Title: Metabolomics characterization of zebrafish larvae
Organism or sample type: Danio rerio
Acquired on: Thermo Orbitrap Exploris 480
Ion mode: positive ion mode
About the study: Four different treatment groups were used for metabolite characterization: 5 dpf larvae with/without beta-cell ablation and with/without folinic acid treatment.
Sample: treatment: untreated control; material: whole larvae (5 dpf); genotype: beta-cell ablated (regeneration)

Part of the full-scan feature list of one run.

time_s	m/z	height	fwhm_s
158	448.111	3.3e6	5
158	583.255	7.9e5	5
158	734.570	1.8e6	7
158	563.171	1.0e6	5
159	563.551	2.4e6	8
160	172.072	2.2e8	5
160	282.279	1.4e7	8
160	228.196	6.1e6	5
160	173.069	2.2e6	5
160	128.045	1.2e6	5
161	789.620	4.0e6	24
161	625.519	2.8e6	8
161	181.026	2.2e6	5
161	885.549	1.4e6	9
161	762.600	1.1e6	22
161	327.098	7.4e5	4
162	226.180	4.4e6	4
162	244.191	3.7e6	4
162	198.053	1.1e6	5
162	230.102	8.0e5	5
164	331.205	2.1e7	9
164	788.617	8.2e6	23
164	790.624	1.2e6	23
166	214.180	1.2e6	4
166	259.154	9.4e5	3
167	836.544	1.0e7	14
167	862.521	1.9e6	5
167	212.164	1.7e6	4
167	230.175	1.0e6	3
167	750.471	8.1e5	5
169	287.070	3.7e6	4
169	304.096	1.7e6	4
169	162.055	8.7e5	4
169	188.067	3.9e6	3
169	579.166	1.8e6	3
170	416.228	7.7e6	4
170	317.189	6.9e6	5
170	240.106	2.9e6	5
170	813.685	2.4e6	4
170	198.149	1.1e6	3
170	216.159	9.3e5	3
170	257.092	8.0e5	3
171	284.122	4.9e7	4
171	462.169	1.2e7	3
171	461.162	1.2e7	3
171	787.669	2.4e6	3
171	460.154	1.9e6	3
171	300.116	1.1e6	3
171	314.132	1.0e6	3
171	280.075	5.2e6	4
171	81.045	2.0e6	16
171	650.439	1.0e6	5
171	627.535	1.0e6	19
171	596.335	9.2e5	3
172	703.575	1.5e6	4
173	472.342	7.1e6	4
173	180.081	4.2e6	4
173	554.288	4.1e6	3
173	257.074	1.4e6	3
173	450.358	1.1e6	3
173	278.088	8.0e5	3
173	487.353	7.7e5	4
173	568.340	1.1e8	3
173	542.324	2.0e7	3
173	520.340	1.1e7	3
173	496.340	1.0e7	3
173	526.293	8.4e6	3
173	270.106	5.9e6	5
173	400.342	5.6e6	4
173	345.087	5.5e6	5
173	522.356	5.0e6	3
173	303.174	5.0e6	4
173	424.342	3.0e6	3
173	494.324	3.0e6	3
173	446.327	2.9e6	4
173	426.358	2.8e6	4
173	544.340	2.2e6	3
173	468.309	1.6e6	3
173	386.255	1.4e6	4
173	570.284	1.2e6	4
173	518.324	1.2e6	3
173	398.327	1.2e6	3
173	226.097	1.2e6	3
173	360.032	1.0e6	3
173	190.097	1.0e6	4
173	601.278	1.0e6	3
173	343.296	1.0e6	3
173	619.288	9.3e5	3
173	377.059	8.5e5	4
173	441.369	8.2e5	4
173	333.086	8.2e5	5
173	372.311	7.5e5	3
173	482.324	7.4e5	3
174	289.158	4.2e6	5
174	220.083	3.1e6	5
174	498.283	1.3e6	4
174	526.315	1.2e6	4
174	447.146	1.2e6	4
174	463.128	1.1e6	5
174	448.153	1.0e6	4
